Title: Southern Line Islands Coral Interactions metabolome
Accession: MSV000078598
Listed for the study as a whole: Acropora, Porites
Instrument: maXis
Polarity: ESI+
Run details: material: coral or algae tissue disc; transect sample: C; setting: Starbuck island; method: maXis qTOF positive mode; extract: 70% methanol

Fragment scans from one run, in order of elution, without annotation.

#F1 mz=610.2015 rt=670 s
strong (>30%): 356.0730 355.0702 221.0853
medium (5-30%): 607.4528 520.5919 491.0508 419.9835 416.0315 415.0368 400.9862 357.0646 299.0585 286.0140 285.0097 282.3190 282.0574 281.0521 266.9999 240.1016 239.0934 222.0856 149.0485

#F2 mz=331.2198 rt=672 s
strong (>30%): 329.1774 307.0734 289.2051 275.1606 272.2302 260.2443 243.1421 234.1308 231.0950 226.1689 189.8842 167.1099 158.0960 157.0492 147.1124 133.0994 123.0841 122.0683 109.0979
medium (5-30%): 286.1433

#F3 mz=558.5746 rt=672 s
strong (>30%): 556.4683 556.4144 555.8478 501.4014 473.4315 457.8717 420.8994 377.1894 357.3531 349.1163 328.8433 321.2398 301.1107 279.1586 235.1369 227.2537 226.9541 217.0849 169.0840 158.9665 125.1129 124.0895

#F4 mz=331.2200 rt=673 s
strong (>30%): 329.1953 304.1711 275.1833 274.1707 270.8752 263.1222 252.7691 241.2646 237.0173 209.1038 203.1035 198.9918 191.1173 191.0742 170.9418 163.1506 151.0782 137.0570 119.0850 102.9260
medium (5-30%): 240.2640 129.0818

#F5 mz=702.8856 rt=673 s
strong (>30%): 498.9012 430.9138 362.9227 226.9501
medium (5-30%): 700.6268 700.5925 700.5165 700.4290 699.5891 699.4908 699.4345 529.4500 494.5793 438.7692 431.9171 363.9250 344.9668 307.1532 302.7218 298.8455 294.9370 286.8503

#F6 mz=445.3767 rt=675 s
strong (>30%): 443.3106 429.2881 428.4290 400.2258 389.2905 387.2706 385.2678 375.1621 359.1909 349.1306 315.1964 289.2452 265.1373 262.0868 258.1130 237.1153 197.0732 188.9881 153.1278 148.0527 123.0453 107.9635

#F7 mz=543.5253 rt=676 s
strong (>30%): 541.4970 541.4200 541.2724 540.8502 527.4438 501.4691 477.3074 445.2565 385.2614 347.1487 345.2156 333.1601 294.9130 291.1587 270.9842 215.0724 203.0247 197.1158 188.9887 179.1098 161.0529 137.0295

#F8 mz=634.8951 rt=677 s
strong (>30%): 362.9315 226.9510
medium (5-30%): 633.3940 632.5640 632.5016 632.3591 631.5572 631.5143 631.3932 567.3254 520.5749 501.4004 463.3059 364.9450 314.3537 294.9471 279.0907 263.1632 235.1282 227.9524 158.9660 123.0424

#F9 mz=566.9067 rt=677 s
strong (>30%): 226.9524 158.9651
medium (5-30%): 565.3690 565.3474 564.6577 564.3729 563.4588 563.3752 543.7945 531.2324 521.6004 520.5828 510.5631 498.3276 481.5042 394.4334 347.1896 299.1838 282.3066 251.1619 106.9482 90.9795

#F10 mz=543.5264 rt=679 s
strong (>30%): 542.0214 541.4922 541.4187 541.3547 540.3666 537.4484 513.3259 485.3486 481.3762 417.3704 415.3155 315.2321 310.0939 305.2031 273.1173 272.1610 239.1333 226.9476 197.0901 135.0022 132.9892 121.0653

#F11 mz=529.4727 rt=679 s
strong (>30%): 527.7979 527.4460 527.3878 499.2953 471.3763 158.9780
medium (5-30%): 492.2932 469.3864 463.3260 461.3745 460.3533 445.3687 417.2995 389.3418 347.1107 325.0571 321.2395 310.0133 288.1329 226.9542 161.1308 151.0416

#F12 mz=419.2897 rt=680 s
strong (>30%): 417.4252 417.2968 417.2586 403.2807 361.2354 359.1935 257.9952 193.0809
medium (5-30%): 375.1628 371.2443 364.2792 361.1898 357.3156 345.2521 323.1476 308.1801 299.1660 235.1339 233.1048 191.0681 174.9467 125.1053

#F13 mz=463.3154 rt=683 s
strong (>30%): 461.3559 461.3231 461.3113 461.2744 461.2259 411.1451 389.3073 373.2806 363.2623 237.1130 226.9471 140.0773 129.9906 125.9381 123.0446
medium (5-30%): 461.4101 377.2789 363.2927 293.1673 259.0452 133.1042 109.1090

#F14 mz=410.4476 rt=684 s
strong (>30%): 158.1526
medium (5-30%): 408.1875 312.0493 279.1233 259.1216 228.2238 210.1079 195.1058 191.0625 187.1922 186.1871 176.1570 165.0860 159.1614 155.1121 139.0730 137.0921 125.1039 123.1150 123.0863 123.0421 108.0898

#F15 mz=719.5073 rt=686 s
strong (>30%): 716.6175 362.9290 242.9277 226.9519
medium (5-30%): 717.5961 717.5383 717.3962 716.5174 715.6217 515.5069 508.5712 489.3483 437.2110 369.0547 337.2007 281.1122 243.9373 240.0949 205.0800 158.9688 155.1469 146.8567

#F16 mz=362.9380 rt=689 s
strong (>30%): 361.2708 361.2290 361.1517 226.9509 158.9623
medium (5-30%): 359.7130 335.1211 305.2161 303.2252 303.1594 301.9235 277.1357 244.1242 235.1252 207.1043 193.0831 164.0778 153.0619 151.0357 149.0162 137.0598 123.0490

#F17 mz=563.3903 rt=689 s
strong (>30%): 226.9512
medium (5-30%): 561.4362 561.3708 561.3520 561.3328 560.3229 501.4223 500.4135 441.3217 375.2444 333.1623 303.1559 301.2149 268.2977 254.2883 227.9543 163.1511 158.9664 151.1497 125.1353 117.0956 109.1013

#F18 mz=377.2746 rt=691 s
strong (>30%): 375.2382 333.1714 319.1929 319.1502 318.2195 317.1161 275.1648 263.0944 231.0960 207.1379 205.1205 203.1073 193.0906 187.0568 181.0812 177.1020 173.0307 165.0892 163.1107 123.0426 107.9640 106.9489

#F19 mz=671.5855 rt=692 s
strong (>30%): 671.5925 669.5709 669.5283 668.6230 668.5514 613.4360 226.9510 195.0561 111.1301
medium (5-30%): 669.4132 607.2923 445.2563 406.3406 352.3933 334.9607 311.2067 239.0846 235.2014 222.0960 183.1060 161.0150 133.0996

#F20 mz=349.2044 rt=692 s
strong (>30%): 347.2636 347.2099 347.1818 346.3555 316.1876 313.1725 293.1936 293.1247 292.2087 289.2157 281.2026 277.1455 271.1348 233.1060 215.0898 197.9969 191.0656 179.1071 177.0487 161.1034 138.0238 135.1187

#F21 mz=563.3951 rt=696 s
strong (>30%): 561.3541 226.9531
medium (5-30%): 560.8531 545.4835 501.4372 473.3635 450.8135 447.1992 404.2374 391.2247 389.3352 387.3153 314.3432 262.1459 191.0988 183.0711 181.0918 176.1100 158.9639 139.0781 137.1321 53.0262

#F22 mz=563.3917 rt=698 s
strong (>30%): 561.3561 226.9503
medium (5-30%): 560.4769 527.2955 500.3993 457.3699 433.3545 407.2794 380.2183 362.9433 342.0569 321.2113 307.1955 301.1522 250.1845 244.1394 226.2558 221.2246 203.1748 158.9631 123.0886 115.0753

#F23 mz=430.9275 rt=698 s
strong (>30%): 429.3015 158.9639
medium (5-30%): 391.1786 386.2383 375.2673 372.2467 318.1609 313.1829 275.0388 263.1552 263.0906 245.1077 235.0944 227.9566 226.9539 223.0966 167.0303 158.1387 153.0519 133.0881 130.1608 90.9738

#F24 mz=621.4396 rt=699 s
strong (>30%): 619.4985 619.4503 619.4312 619.4155 619.4007 601.7206 584.8889 542.5137 486.3110 436.2142 434.8850 379.2955 346.2849 319.2142 306.1711 305.2558 282.3074 226.9510 196.1082 158.9657 137.1319 109.1013

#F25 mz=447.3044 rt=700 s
strong (>30%): 445.3610 445.3235 445.2723 412.2243 403.2941 399.2340 389.3105 361.2668 350.2118 333.2785 333.2444 291.1900 257.9834 255.1779 209.1135 208.0672 191.0661 178.9915 178.9610 131.0938 123.0393 98.9851

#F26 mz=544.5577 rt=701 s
strong (>30%): 542.3790 541.8290 541.4921 541.4850 541.4153 527.4543 525.4224 513.8151 485.3908 481.2952 477.3777 457.4435 401.3458 379.1801 362.1713 323.1557 277.1711 249.1758 245.1830 179.0701 158.9673 90.9778

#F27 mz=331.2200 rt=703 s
strong (>30%): 329.1729 328.6856 316.1351 302.1314 298.7781 288.7831 274.1457 271.1517 271.1255 269.9928 263.1203 257.2006 241.0742 237.0215 176.0864 128.9514 119.0899 109.1024 105.0698 104.9883 83.9962

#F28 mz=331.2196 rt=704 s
strong (>30%): 329.1942 289.1415 275.1778 273.1102 251.1304 247.0782 218.1600 217.1176 209.8045 207.0833 187.1274 181.0972 134.0337 124.1200 121.0986 91.0289
medium (5-30%): 315.1624 271.1154

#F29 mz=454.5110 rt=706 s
strong (>30%): 451.3058 437.5286 437.4928 436.4883 436.4757 405.2097 399.2668 389.2599 385.1884 327.6751 327.1544 259.2922 258.2808 254.2777 252.8677 249.0683 226.2566 221.0796 196.1192 159.1163 121.1049 115.0754

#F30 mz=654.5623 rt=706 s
strong (>30%): 372.2604 371.2509 226.9513
medium (5-30%): 652.4527 652.2510 622.4947 583.8782 581.4857 517.4429 501.3612 462.3633 373.2649 336.9997 307.1492 306.2615 297.1248 289.1139 278.1469 263.1970 252.2414 230.2460 163.1128

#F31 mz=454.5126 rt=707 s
strong (>30%): 437.4911 357.2070 327.2253 310.3443 301.1596 255.2932 254.2812 253.1434 227.2639 226.2513 209.0785 202.2181 199.2171 198.2242 193.0792 178.9846 173.0174 172.1128 163.1181 143.1135 125.0641 109.1043

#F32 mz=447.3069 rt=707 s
strong (>30%): 445.3315 445.2909 445.2555 445.2184 429.2856 389.3128 235.1272 191.0702 188.9828
medium (5-30%): 409.2989 389.2485 389.2170 359.2859 322.1899 319.1817 305.1795 289.1311 207.9634 195.0923 179.1071 121.1007 72.9109

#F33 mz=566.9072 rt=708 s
strong (>30%): 226.9521
medium (5-30%): 565.3847 565.3333 564.6467 564.6191 564.3753 564.2942 563.3735 534.3271 520.5812 284.2956 283.3129 282.3176 254.2852 233.1000 227.9537 226.8945 191.0904 158.9637 111.1176
weak (<5%): 350.3750 165.1656

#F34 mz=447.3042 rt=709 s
strong (>30%): 445.3578 445.2804 445.2381 444.2407 411.2502 359.2639 339.9881 329.2807 297.0703 269.1297 259.0267 247.1353 205.1173 178.9860 175.9567 158.9618 152.1644 133.0813 123.0821
medium (5-30%): 387.2730 294.1445 237.1161

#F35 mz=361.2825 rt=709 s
strong (>30%): 359.2167 158.9642
medium (5-30%): 359.2506 359.1469 313.1902 305.1900 301.1680 301.1320 265.0896 257.1108 235.1678 227.0371 226.9632 211.0198 207.1204 204.0384 190.0930 181.0836 149.1304 137.0551 127.0776 123.0402

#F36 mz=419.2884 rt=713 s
strong (>30%): 417.3741 417.2971 417.2539 401.2996 363.2505 333.2054 331.1935 329.1971 319.1407 318.1616 305.1721 293.1290 289.2085 285.1913 279.1201 249.1844 235.1241 217.0438 195.1003 193.1260 177.0538 160.9971

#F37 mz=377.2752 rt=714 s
strong (>30%): 377.2713 375.2376 375.1885 319.1840 291.1597 289.2525 269.9232 259.1634 249.1122 242.9249 221.1150 205.1626 198.1395 158.9631 144.0960
medium (5-30%): 375.2800 333.1632 315.2677 309.1381 307.2304 126.9764 124.1219

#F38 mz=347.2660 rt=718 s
strong (>30%): 345.2258 345.1908 335.9077 314.1869 303.2001 291.2392 291.1339 287.1944 278.1033 277.1846 273.1729 237.1124 233.1672 230.1068 214.9813 193.0898 167.0249 161.0601 137.1317 137.0757 123.0421 116.1281

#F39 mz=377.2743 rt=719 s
strong (>30%): 375.2455 321.1639 319.1896 207.0976 181.0784
medium (5-30%): 377.2720 375.1521 374.8399 357.2374 320.1926 319.2282 319.1500 317.2045 317.1619 279.0742 275.1580 267.2296 265.1482 264.1606 217.0385 161.1339 159.1266

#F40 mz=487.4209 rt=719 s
strong (>30%): 485.3949 485.2747 472.3809 469.3275 435.1596 431.3938 431.2608 425.3055 373.3002 372.3932 317.1655 302.1173 279.0210 251.1147 249.1693 226.9514 217.1294 209.1075 196.0694 193.0794 176.9324 148.9798

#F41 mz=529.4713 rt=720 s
strong (>30%): 527.4378 527.3957 526.6140 526.3279 473.3374 471.2591 357.1840 335.2175 291.0902 269.0706 247.0934 226.9489 45.9556
medium (5-30%): 526.8589 461.3640 456.4931 443.3387 416.2535 259.0546 247.1903 189.0460 123.9646

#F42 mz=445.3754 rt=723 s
strong (>30%): 443.3434 443.2519 427.3254 427.2884 389.2643 387.3074 385.1661 381.2388 359.2458 324.1494 313.1808 302.1920 265.0724 263.2028 261.1499 259.0250 175.0249 173.0182 163.0691 158.9640 139.0845 109.1018

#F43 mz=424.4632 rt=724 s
strong (>30%): 392.2020 333.2173 295.2473 289.1032 253.1459 250.8742 247.0930 228.2255 201.2020 200.2015 200.0996 189.0484 172.1715 165.1320 163.0770 155.1133 149.0984 139.0766 137.1293 123.0465 107.0823 46.9485

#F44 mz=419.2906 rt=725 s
strong (>30%): 417.2942 417.2573 399.2614 373.2143 371.2401 361.2364 331.2932 293.1423 275.2000 275.1208 265.1019 264.1759 257.1516 249.1779 237.1102 217.0553 194.0905 171.0356 169.0605 165.1038 138.0538 123.0354

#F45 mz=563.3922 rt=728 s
strong (>30%): 561.3349 226.9529 158.9644
medium (5-30%): 561.5304 561.4410 561.3967 561.3740 560.4027 528.3524 525.4924 520.5856 389.2994 373.2421 362.9173 317.1616 296.3399 295.1078 282.3195 263.1972 256.2562 213.0194 100.0770

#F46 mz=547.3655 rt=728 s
strong (>30%): 545.4434 545.4059 545.3771 545.3004 293.1349
medium (5-30%): 545.5608 544.4409 544.3760 527.4424 492.5372 489.4324 488.3675 477.3334 475.3656 458.4773 457.4323 277.1720 259.0378 240.1537 208.1499 205.0774 164.0880

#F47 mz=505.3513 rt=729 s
strong (>30%): 503.4111 503.3613 503.3227 503.3007 503.2911
medium (5-30%): 503.8308 502.3489 487.3428 486.4065 470.2773 462.3006 415.4087 378.3243 303.0803 289.2638 256.2664 249.1069 237.1136 235.0890 207.0435 126.8715 111.1115

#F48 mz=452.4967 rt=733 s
strong (>30%): 450.2064 449.2989 449.2610 406.2902 370.8292 334.1615 321.1992 298.3094 296.0916 277.1870 254.2895 240.2665 235.1341 230.2419 229.2451 228.2327 226.2458 211.1487 185.1115 173.1290 123.0417 111.0802

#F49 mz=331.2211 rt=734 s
strong (>30%): 329.1824 306.3351 291.0562 288.1603 280.7686 275.1674 273.1473 271.0658 267.1543 256.1540 255.1134 240.2676 215.0867 204.0979 173.0539 157.0917 122.0948 119.0874
medium (5-30%): 304.3661 304.2932 122.0266

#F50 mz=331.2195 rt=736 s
strong (>30%): 329.2162 329.1873 315.2157 313.1801 303.1390 286.1947 280.1827 275.1451 274.8513 271.1386 226.1277 188.1145 187.1548 183.1036 181.0839 158.0940 157.0596 126.8939 91.0499
medium (5-30%): 327.7589 269.2868

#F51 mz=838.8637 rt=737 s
strong (>30%): 430.9148 362.9231 226.9526
medium (5-30%): 835.6218 679.5508 633.4072 566.8811 528.4252 523.5939 522.5964 498.9112 489.0843 451.2480 431.9194 430.1372 405.3659 359.2559 296.9945 294.9412 293.1810 137.9278 122.1036

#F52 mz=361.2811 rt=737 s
strong (>30%): 359.1940 305.2174 303.1992 255.1580 179.1446 158.9659 119.0874
medium (5-30%): 359.2785 344.2729 313.2109 306.2162 303.1486 296.1102 286.1435 268.2941 263.1615 259.1315 229.8566 225.1077 123.0401 121.0984 119.0070

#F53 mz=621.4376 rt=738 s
strong (>30%): 619.6845 619.4033 591.3951 515.4166 417.2531 396.2532 347.1780 323.1412 284.3154 282.3115 226.9515 174.9494 137.0620
medium (5-30%): 619.9102 617.5339 593.1826 447.3794 422.2687 357.1465 209.1150 193.0873 191.1700

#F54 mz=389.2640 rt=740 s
strong (>30%): 387.2847 387.2271 387.1606 371.1939 329.1715 315.1502 313.1662 297.2062 289.1535 263.1533 239.1606 238.1552 221.2683 188.9863 182.9679 165.0575 149.0981 140.1121 123.0374 122.0988 121.1045 105.9524

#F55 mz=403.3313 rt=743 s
strong (>30%): 401.3039 401.2504 359.2060 355.2074 347.1772 345.2272 333.1989 331.2093 313.1972 304.1779 291.1472 278.1794 248.1733 239.1608 218.1062 204.0804 203.0666 186.1261 167.0325 155.0053 150.0890 126.1030

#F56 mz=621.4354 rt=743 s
strong (>30%): 619.6709 619.5348 619.4645 619.4122 619.3534 604.6351 601.4308 538.2141 520.5812 412.2422 397.4259 397.2196 359.2965 284.2874 280.9348 277.1844 277.1347 226.9524 216.9245 175.1412 158.9645 109.0998

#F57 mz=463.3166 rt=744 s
strong (>30%): 461.3312 461.2703 460.2396 445.2591 403.3079 401.2759 389.3649 277.1755 239.0838 235.0968 205.1594 117.0908
medium (5-30%): 389.2432 349.2607 331.1168 313.2031 291.1506 289.1741 267.1179 254.0585 251.1325 137.0978

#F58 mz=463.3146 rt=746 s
strong (>30%): 461.3331 461.2739 460.3558 443.3480 403.2775 389.2559 303.1134 293.1376 237.1073 233.1176 231.0981 209.0837 193.0815 191.0239
medium (5-30%): 277.1117 234.0910 207.1342 177.0906 149.1251 107.0473 104.9898 95.0406

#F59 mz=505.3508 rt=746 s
strong (>30%): 503.3919 503.3537 503.3266 503.2817 502.4419 457.2842 445.3347 444.0088 443.3441 403.3180 371.1599 349.2759 320.1998 282.9837 277.1751 265.0695 251.1233 232.9217 231.0588 226.2824 196.0966 188.7803

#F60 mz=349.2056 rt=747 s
strong (>30%): 347.2497 347.1920 347.1625 329.1537 307.1920 303.1172 291.1601 291.1274 289.1712 289.1306 287.1205 275.1541 262.1517 250.1089 235.9005 193.0485 189.1280 183.0572 145.1012 144.0410 125.0973 123.0819

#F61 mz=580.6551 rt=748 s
strong (>30%): 577.3983 492.5546 282.3136 255.2847 254.2845 226.9516 158.9638
medium (5-30%): 578.3964 547.3777 525.3796 509.5679 493.5503 375.2669 306.0906 281.1388 242.9273 223.8105 215.0311 123.1151 123.0797 111.0146 109.1030

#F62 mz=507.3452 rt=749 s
strong (>30%): 505.3349
medium (5-30%): 505.4744 505.4185 505.2441 504.2997 503.4538 447.3009 407.2956 373.2340 353.1817 333.1597 296.3431 293.1789 273.1156 268.1213 254.2791 252.8202 245.9870 233.0298 227.2508 193.0818 158.9659

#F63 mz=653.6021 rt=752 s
strong (>30%): 226.9509
medium (5-30%): 651.5632 651.4250 650.4410 599.3353 586.5649 584.5613 492.5531 403.2648 399.4489 337.2555 337.1569 315.1512 244.2981 239.1583 228.2812 158.9606 141.0589 135.1186 123.1173 123.0816 119.0830
